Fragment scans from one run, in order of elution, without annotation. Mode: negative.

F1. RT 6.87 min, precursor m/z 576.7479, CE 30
- {96.9550, 8}
- {216.9109, 29}
- {336.8532, 17}
- {358.8304, 18}
- {358.8474, 6}
- {380.8159, 80}
- {456.7814, 7}
- {478.7835, 100}
- {478.8076, 9}

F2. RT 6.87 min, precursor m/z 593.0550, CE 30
- {96.9597, 3}
- {296.0863, 4}
- {314.0952, 11}
- {346.0705, 77}
- {346.1310, 3}
- {348.0919, 4}
- {380.0577, 14}
- {477.0878, 3}
- {495.0862, 100}
- {495.1453, 5}

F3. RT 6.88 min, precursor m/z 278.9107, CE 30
- {96.9561, 9}
- {136.9436, 5}
- {138.9329, 5}
- {198.9525, 4}
- {238.8838, 5}
- {260.8628, 100}

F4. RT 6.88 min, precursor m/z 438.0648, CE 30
- {86.0250, 98}
- {96.9638, 71}
- {114.0220, 67}
- {169.0691, 100}
- {179.9740, 13}
- {213.0879, 70}
- {239.0682, 59}
- {245.0646, 45}
- {257.0690, 62}
- {257.0844, 46}

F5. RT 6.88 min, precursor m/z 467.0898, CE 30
- {142.0481, 28}
- {143.0452, 18}
- {148.0040, 33}
- {211.0764, 16}
- {238.8827, 7}
- {240.1029, 10}
- {256.0661, 7}
- {268.0941, 34}
- {286.1035, 52}
- {318.0739, 100}

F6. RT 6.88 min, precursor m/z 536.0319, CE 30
- {170.0513, 8}
- {213.0869, 24}
- {238.8881, 5}
- {239.0769, 9}
- {245.0643, 9}
- {257.0793, 35}
- {260.8744, 25}
- {291.0634, 23}
- {323.0369, 28}
- {438.0609, 100}

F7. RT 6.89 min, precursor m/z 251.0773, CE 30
- {96.0105, 100}

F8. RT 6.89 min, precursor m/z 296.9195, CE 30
- {96.9612, 100}
- {174.9362, 10}

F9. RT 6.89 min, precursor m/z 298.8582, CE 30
- {78.9595, 4}
- {96.9596, 3}
- {280.8505, 100}
- {280.9000, 2}
- {298.8547, 6}

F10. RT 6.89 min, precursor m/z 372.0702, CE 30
- {96.9598, 100}

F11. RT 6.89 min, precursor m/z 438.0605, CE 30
- {128.0392, 31}
- {238.8892, 64}
- {245.0580, 65}
- {257.0824, 100}

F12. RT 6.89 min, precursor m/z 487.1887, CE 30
- {96.0107, 12}
- {224.0665, 27}
- {228.0659, 11}
- {241.0950, 35}
- {258.1173, 17}
- {355.1313, 27}
- {372.1700, 41}
- {440.1934, 20}
- {469.1943, 10}
- {487.1951, 100}

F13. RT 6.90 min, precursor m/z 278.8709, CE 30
- {260.8624, 100}

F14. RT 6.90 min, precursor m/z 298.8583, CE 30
- {280.8483, 100}
- {298.8587, 7}

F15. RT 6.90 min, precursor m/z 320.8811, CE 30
- {96.9599, 5}
- {158.9257, 5}
- {260.8595, 100}
- {260.8858, 7}
- {304.8205, 9}

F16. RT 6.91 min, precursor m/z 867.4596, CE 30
- {238.8882, 5}
- {867.4706, 100}

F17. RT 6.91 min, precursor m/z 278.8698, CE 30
- {78.9609, 3}
- {260.8605, 100}

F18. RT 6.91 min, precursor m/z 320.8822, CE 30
- {158.9228, 2}
- {260.8590, 100}
- {302.8344, 3}
- {304.8144, 4}

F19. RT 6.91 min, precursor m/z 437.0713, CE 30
- {96.9612, 100}
- {169.0620, 50}
- {212.1030, 14}
- {238.8958, 15}
- {256.1010, 31}

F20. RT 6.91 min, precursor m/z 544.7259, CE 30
- {158.9250, 4}
- {238.8916, 10}
- {260.8765, 4}
- {322.8307, 5}
- {544.7284, 100}

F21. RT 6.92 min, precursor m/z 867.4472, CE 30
- {238.9034, 100}

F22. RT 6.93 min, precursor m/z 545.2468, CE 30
- {96.9625, 17}
- {128.0297, 26}
- {238.8908, 100}
- {260.8816, 29}
- {265.1489, 17}
- {398.2055, 35}
- {457.1222, 27}
- {497.2319, 88}
- {515.2301, 26}
- {515.2419, 26}

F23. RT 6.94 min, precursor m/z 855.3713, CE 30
- {238.8954, 1}
- {570.1792, 1}
- {751.6388, 1}
- {788.6264, 1}
- {811.4149, 1}
- {837.3266, 1}
- {837.3633, 4}
- {837.4045, 1}
- {855.3793, 100}

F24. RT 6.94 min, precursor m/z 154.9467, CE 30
- {59.0142, 100}
- {76.9721, 5}
- {94.9793, 2}
- {136.9386, 3}

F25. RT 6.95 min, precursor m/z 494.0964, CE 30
- {61.9860, 55}
- {148.0096, 100}
- {313.1108, 62}

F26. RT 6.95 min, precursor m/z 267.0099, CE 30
- {59.0108, 19}
- {59.0183, 58}
- {98.9585, 100}

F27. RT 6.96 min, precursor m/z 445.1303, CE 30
- {59.0129, 27}
- {61.9906, 100}

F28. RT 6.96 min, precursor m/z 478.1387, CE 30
- {61.9889, 100}

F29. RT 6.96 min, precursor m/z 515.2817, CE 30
- {128.0352, 71}
- {256.1267, 100}

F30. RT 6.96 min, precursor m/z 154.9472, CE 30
- {59.0145, 100}
- {76.9717, 5}
- {94.9808, 2}
- {136.9380, 9}

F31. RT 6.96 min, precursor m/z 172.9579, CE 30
- {76.9707, 5}
- {136.9379, 100}
- {154.9488, 10}

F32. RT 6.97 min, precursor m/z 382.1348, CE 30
- {59.0132, 100}
- {100.0382, 33}

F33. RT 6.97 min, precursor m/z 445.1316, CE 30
- {61.9904, 100}

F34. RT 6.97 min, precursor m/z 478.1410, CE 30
- {61.9884, 100}

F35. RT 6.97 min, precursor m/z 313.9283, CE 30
- {61.9899, 100}

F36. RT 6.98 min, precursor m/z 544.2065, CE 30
- {141.0164, 64}
- {500.2797, 72}
- {544.2076, 100}

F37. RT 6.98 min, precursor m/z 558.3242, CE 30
- {272.1722, 5}
- {397.0911, 7}
- {439.0939, 5}
- {457.1169, 11}
- {457.2729, 15}
- {457.2864, 8}
- {496.3147, 6}
- {514.3008, 81}
- {540.3003, 7}
- {558.3271, 100}

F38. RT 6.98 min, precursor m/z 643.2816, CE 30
- {141.0139, 2}
- {497.2014, 2}
- {643.2814, 100}

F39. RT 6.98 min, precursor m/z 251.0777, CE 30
- {61.9866, 100}

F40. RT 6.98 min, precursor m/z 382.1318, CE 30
- {59.0162, 58}
- {100.0383, 100}

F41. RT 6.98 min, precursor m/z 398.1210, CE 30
- {61.9886, 100}

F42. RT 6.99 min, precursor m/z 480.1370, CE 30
- {59.0135, 17}
- {61.9878, 100}
- {66.0022, 27}

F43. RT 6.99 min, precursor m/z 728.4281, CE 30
- {684.3521, 17}
- {684.3899, 5}
- {684.4072, 10}
- {684.4347, 7}
- {728.4258, 100}

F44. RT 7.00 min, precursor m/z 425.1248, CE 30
- {59.0135, 28}
- {61.9871, 57}
- {240.9250, 56}
- {342.8647, 100}

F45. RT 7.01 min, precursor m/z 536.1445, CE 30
- {61.9903, 100}
- {141.0142, 45}

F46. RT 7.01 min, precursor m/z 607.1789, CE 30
- {61.9887, 46}
- {265.1457, 13}
- {281.0880, 14}
- {341.1040, 25}
- {607.1711, 100}

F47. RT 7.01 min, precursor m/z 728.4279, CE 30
- {684.3922, 6}
- {684.4121, 5}
- {728.4308, 100}

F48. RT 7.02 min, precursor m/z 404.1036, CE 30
- {61.9891, 100}
- {289.1167, 4}

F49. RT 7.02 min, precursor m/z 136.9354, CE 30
- {136.9402, 100}

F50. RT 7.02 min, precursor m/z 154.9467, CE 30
- {59.0140, 100}
- {76.9692, 3}
- {136.9400, 6}

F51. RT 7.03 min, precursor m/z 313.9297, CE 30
- {61.9887, 100}

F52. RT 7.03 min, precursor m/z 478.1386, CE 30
- {61.9890, 100}

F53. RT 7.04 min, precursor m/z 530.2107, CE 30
- {59.0156, 23}
- {141.0157, 28}
- {238.0879, 23}
- {256.0825, 19}
- {273.1210, 49}
- {285.0766, 20}
- {470.1676, 52}
- {486.2827, 66}
- {500.2712, 100}
- {512.2077, 81}

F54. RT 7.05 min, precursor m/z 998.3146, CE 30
- {998.1755, 1}
- {998.3188, 100}
- {998.4407, 2}

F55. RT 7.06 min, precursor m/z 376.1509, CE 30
- {59.0173, 11}
- {126.0562, 100}

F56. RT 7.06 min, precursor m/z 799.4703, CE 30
- {755.4297, 16}
- {799.4673, 100}

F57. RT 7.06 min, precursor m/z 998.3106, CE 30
- {998.3167, 100}
- {998.4473, 1}
- {998.4955, 3}

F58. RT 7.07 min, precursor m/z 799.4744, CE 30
- {141.0167, 1}
- {755.4335, 5}
- {755.4554, 2}
- {796.9099, 1}
- {799.4703, 100}

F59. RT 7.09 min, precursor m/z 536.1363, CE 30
- {152.9919, 14}
- {171.0033, 1}
- {435.8615, 3}
- {444.0922, 14}
- {536.1371, 100}

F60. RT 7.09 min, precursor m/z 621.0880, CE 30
- {380.0172, 100}
- {558.8879, 12}
- {604.0488, 18}
- {621.0826, 47}

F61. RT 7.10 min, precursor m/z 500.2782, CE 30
- {439.9904, 47}
- {500.2761, 100}

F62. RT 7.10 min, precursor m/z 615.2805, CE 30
- {353.1104, 35}
- {370.1392, 82}
- {372.1620, 54}
- {469.1755, 40}
- {501.1981, 42}
- {581.2228, 27}
- {597.2469, 100}
- {598.2213, 91}
- {598.2359, 27}
- {598.2661, 27}

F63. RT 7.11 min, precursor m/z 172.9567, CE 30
- {76.9707, 8}
- {136.9373, 100}
- {154.9490, 9}

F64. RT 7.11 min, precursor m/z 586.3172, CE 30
- {128.0341, 5}
- {256.1271, 7}
- {568.2723, 5}
- {568.3101, 5}
- {569.2790, 4}
- {569.3158, 1}
- {586.3186, 100}

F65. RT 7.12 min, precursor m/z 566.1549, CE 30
- {61.9886, 100}
- {324.0383, 12}
- {530.0032, 4}

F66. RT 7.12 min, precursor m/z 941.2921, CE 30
- {881.2565, 55}
- {881.2811, 100}
- {881.3089, 49}
- {909.4664, 18}

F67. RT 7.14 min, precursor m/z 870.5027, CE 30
- {756.7914, 1}
- {826.4785, 4}
- {826.5051, 1}
- {870.5098, 100}

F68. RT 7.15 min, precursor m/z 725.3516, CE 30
- {725.2949, 21}
- {725.3455, 100}

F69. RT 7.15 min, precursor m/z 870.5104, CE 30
- {826.4783, 4}
- {826.4990, 1}
- {870.5089, 100}

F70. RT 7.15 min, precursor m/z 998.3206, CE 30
- {936.3769, 6}
- {998.3324, 100}

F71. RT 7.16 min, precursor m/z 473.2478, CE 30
- {59.0150, 6}
- {61.9907, 5}
- {215.1621, 6}
- {369.1912, 5}
- {387.1822, 5}
- {387.1999, 8}
- {388.8433, 10}
- {411.2718, 9}
- {429.2178, 100}
- {443.2606, 4}

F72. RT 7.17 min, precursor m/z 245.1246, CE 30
- {116.9500, 100}
- {120.9425, 14}
- {131.0836, 15}
- {148.9721, 16}
- {166.9747, 33}
- {166.9855, 8}

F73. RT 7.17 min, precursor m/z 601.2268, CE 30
- {244.0991, 5}
- {584.1905, 3}
- {601.2287, 100}

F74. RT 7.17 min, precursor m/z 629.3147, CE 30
- {370.1359, 39}
- {426.2313, 42}
- {611.2702, 100}
- {629.3186, 76}

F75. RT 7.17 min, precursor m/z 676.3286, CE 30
- {632.2909, 18}
- {676.3377, 100}

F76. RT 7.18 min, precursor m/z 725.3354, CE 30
- {141.0183, 100}

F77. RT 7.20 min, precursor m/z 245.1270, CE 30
- {59.0145, 18}
- {116.9469, 13}
- {116.9541, 44}
- {131.0892, 20}
- {148.9711, 100}
- {156.9462, 38}
- {166.9809, 11}
- {166.9908, 15}
- {226.9528, 13}

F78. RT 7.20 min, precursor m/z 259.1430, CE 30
- {41.9998, 13}
- {42.9979, 13}
- {58.0323, 15}
- {98.0259, 58}
- {116.9662, 22}
- {144.1096, 35}
- {145.0933, 85}
- {159.0089, 38}
- {199.1821, 29}
- {240.9085, 100}

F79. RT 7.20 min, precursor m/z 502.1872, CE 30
- {59.0183, 33}
- {126.0273, 19}
- {213.0830, 13}
- {224.0737, 38}
- {373.1349, 100}
- {387.1835, 34}
- {484.2083, 19}

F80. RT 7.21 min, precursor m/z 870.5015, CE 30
- {141.0170, 1}
- {801.8431, 1}
- {826.4744, 2}
- {870.5110, 100}

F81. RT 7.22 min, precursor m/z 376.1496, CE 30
- {61.9902, 3}
- {126.0549, 100}

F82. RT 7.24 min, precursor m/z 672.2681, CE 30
- {59.0165, 3}
- {61.9909, 3}
- {141.0197, 3}
- {265.1496, 11}
- {369.1374, 5}
- {427.1717, 8}
- {628.2654, 14}
- {628.3611, 6}
- {654.3052, 18}
- {672.2720, 100}

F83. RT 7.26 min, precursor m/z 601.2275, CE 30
- {241.0959, 38}
- {372.1673, 23}
- {452.1528, 47}
- {470.1638, 20}
- {486.1867, 20}
- {486.2111, 53}
- {513.2079, 21}
- {557.3030, 100}
- {583.2179, 68}
- {584.2196, 22}

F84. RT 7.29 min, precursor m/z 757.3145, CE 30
- {61.9904, 1}
- {141.0198, 3}
- {643.2701, 3}
- {695.0654, 5}
- {704.3844, 2}
- {739.3287, 2}
- {757.3166, 100}

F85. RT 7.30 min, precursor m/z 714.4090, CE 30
- {141.0192, 45}
- {467.3212, 82}
- {696.3182, 100}

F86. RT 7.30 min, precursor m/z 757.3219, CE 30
- {757.3257, 100}
- {757.3923, 3}

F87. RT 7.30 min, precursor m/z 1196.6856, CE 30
- {1196.6049, 27}
- {1196.6627, 7}
- {1196.6997, 100}

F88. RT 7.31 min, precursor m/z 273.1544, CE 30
- {41.9995, 3}
- {90.0115, 6}
- {116.9269, 100}
- {145.0995, 18}
- {176.9093, 2}
- {236.8647, 12}
- {254.8765, 18}

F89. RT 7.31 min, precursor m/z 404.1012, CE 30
- {61.9881, 100}
- {103.0547, 13}
- {360.1827, 21}

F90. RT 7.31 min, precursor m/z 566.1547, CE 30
- {61.9890, 100}

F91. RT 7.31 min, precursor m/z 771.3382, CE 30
- {141.0167, 1}
- {265.1445, 2}
- {636.9150, 1}
- {637.5757, 3}
- {639.0931, 6}
- {771.3352, 100}

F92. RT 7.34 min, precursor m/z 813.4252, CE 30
- {61.9882, 3}
- {813.4259, 100}

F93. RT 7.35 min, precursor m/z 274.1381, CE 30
- {61.9902, 46}
- {116.9276, 47}
- {117.9297, 67}
- {127.0505, 67}
- {128.0320, 61}
- {145.0635, 100}
- {145.0975, 78}
- {177.8970, 69}
- {255.8766, 48}
- {256.1190, 48}

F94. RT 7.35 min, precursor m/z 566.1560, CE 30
- {61.9882, 100}
- {566.1503, 5}

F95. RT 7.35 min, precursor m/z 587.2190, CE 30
- {210.0546, 4}
- {227.0827, 15}
- {228.0565, 8}
- {244.1105, 5}
- {341.1165, 9}
- {440.1099, 5}
- {455.1547, 6}
- {569.2137, 11}
- {570.1877, 22}
- {587.2176, 100}

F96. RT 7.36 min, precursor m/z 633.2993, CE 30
- {569.2857, 6}
- {633.3080, 100}

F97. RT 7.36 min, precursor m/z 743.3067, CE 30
- {726.2610, 1}
- {726.2856, 4}
- {743.3119, 100}

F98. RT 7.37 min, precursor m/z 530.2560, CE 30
- {124.0425, 3}
- {128.0357, 6}
- {145.0644, 3}
- {216.0967, 5}
- {273.1254, 3}
- {313.1450, 19}
- {401.2161, 4}
- {512.2299, 9}
- {512.2496, 11}
- {530.2602, 100}

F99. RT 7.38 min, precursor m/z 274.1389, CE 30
- {116.9275, 32}
- {117.9279, 34}
- {127.0506, 27}
- {128.0358, 15}
- {145.0649, 18}
- {145.0980, 100}
- {159.8946, 27}
- {177.9056, 18}
- {186.1570, 17}
- {212.1422, 22}

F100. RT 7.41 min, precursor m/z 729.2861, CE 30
- {141.0230, 1}
- {484.1931, 1}
- {501.2011, 1}
- {583.2018, 1}
- {637.0631, 1}
- {711.2668, 2}
- {712.2753, 1}
- {727.0151, 1}
- {729.2954, 100}

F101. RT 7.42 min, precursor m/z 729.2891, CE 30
- {59.0124, 1}
- {224.0750, 1}
- {636.2700, 1}
- {712.2722, 2}
- {729.2947, 100}

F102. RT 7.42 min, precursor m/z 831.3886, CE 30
- {542.2560, 1}
- {542.2713, 1}
- {813.3464, 1}
- {813.3848, 13}
- {831.3907, 100}

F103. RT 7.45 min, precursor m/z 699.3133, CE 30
- {59.0149, 2}
- {421.1892, 2}
- {456.2290, 4}
- {536.2016, 16}
- {681.2927, 37}
- {681.3235, 2}
- {699.3118, 100}

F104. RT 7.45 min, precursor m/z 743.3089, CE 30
- {597.2283, 1}
- {628.2709, 2}
- {725.3042, 3}
- {726.2701, 1}
- {743.3089, 100}

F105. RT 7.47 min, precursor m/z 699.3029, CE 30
- {141.0205, 1}
- {265.1383, 1}
- {421.1680, 2}
- {439.1881, 2}
- {456.2341, 1}
- {536.2102, 3}
- {543.2222, 1}
- {655.4215, 1}
- {681.3032, 46}
- {699.3074, 100}

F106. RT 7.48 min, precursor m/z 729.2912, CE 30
- {141.0197, 1}
- {583.2268, 1}
- {669.3025, 1}
- {685.3681, 1}
- {712.2898, 1}
- {729.2956, 100}

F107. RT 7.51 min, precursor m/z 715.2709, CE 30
- {141.0146, 1}
- {452.1531, 1}
- {569.1995, 7}
- {618.2925, 1}
- {640.7852, 2}
- {653.2982, 1}
- {697.2504, 1}
- {697.2819, 3}
- {698.2308, 2}
- {715.2773, 100}

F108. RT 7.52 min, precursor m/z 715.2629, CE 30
- {59.0147, 21}
- {141.0147, 55}
- {471.3102, 100}
- {584.1945, 45}
- {627.2520, 92}
- {653.0792, 71}
- {671.2022, 24}

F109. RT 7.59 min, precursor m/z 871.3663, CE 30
- {849.4348, 1}
- {868.5883, 4}
- {871.3711, 100}

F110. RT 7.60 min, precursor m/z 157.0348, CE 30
- {59.0149, 100}
- {72.9619, 3}
- {74.9943, 6}
- {76.9722, 14}
- {78.9637, 4}
- {96.9778, 5}
- {116.9517, 10}
- {138.9337, 14}

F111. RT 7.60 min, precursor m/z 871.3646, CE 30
- {141.0194, 3}
- {800.2685, 3}
- {854.3456, 3}
- {871.3721, 100}

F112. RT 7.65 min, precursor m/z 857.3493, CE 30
- {61.9926, 1}
- {141.0181, 1}
- {238.1309, 1}
- {764.2317, 1}
- {787.0079, 1}
- {854.6417, 2}
- {857.3572, 100}

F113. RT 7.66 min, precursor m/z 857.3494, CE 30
- {59.0127, 1}
- {61.9899, 1}
- {612.2354, 1}
- {857.3566, 100}

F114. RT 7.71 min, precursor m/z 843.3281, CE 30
- {141.0207, 2}
- {750.2599, 8}
- {772.1909, 2}
- {799.4312, 2}
- {826.3124, 2}
- {843.3356, 100}

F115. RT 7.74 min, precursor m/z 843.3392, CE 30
- {781.1238, 2}
- {825.2891, 4}
- {826.3295, 2}
- {843.3324, 100}

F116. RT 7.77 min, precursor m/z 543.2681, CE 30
- {59.0144, 4}
- {240.8537, 4}
- {242.8586, 13}
- {244.9128, 16}
- {245.1094, 3}
- {245.1237, 1}
- {265.1429, 1}
- {501.2432, 10}
- {526.2319, 6}
- {543.2701, 100}

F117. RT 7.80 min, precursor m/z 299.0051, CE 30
- {59.0145, 28}
- {172.9068, 38}
- {172.9605, 100}
- {173.0129, 32}
- {214.9207, 18}
- {216.9049, 79}
- {221.0299, 31}
- {223.0160, 25}
- {223.0315, 43}
- {236.9019, 70}

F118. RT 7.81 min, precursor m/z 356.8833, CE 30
- {59.0138, 64}
- {61.9876, 35}
- {212.9314, 38}
- {230.9037, 40}
- {230.9557, 100}
- {230.9794, 27}
- {256.9785, 42}
- {274.9362, 44}
- {294.9025, 75}
- {312.9056, 62}

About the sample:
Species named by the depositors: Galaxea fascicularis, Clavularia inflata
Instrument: ABI Sciex 6600 TripleTOF
Treatment: control (27 °C)
Material: whole coral holobiont
Time: 72 h
Method: HILIC, negative mode
Sample: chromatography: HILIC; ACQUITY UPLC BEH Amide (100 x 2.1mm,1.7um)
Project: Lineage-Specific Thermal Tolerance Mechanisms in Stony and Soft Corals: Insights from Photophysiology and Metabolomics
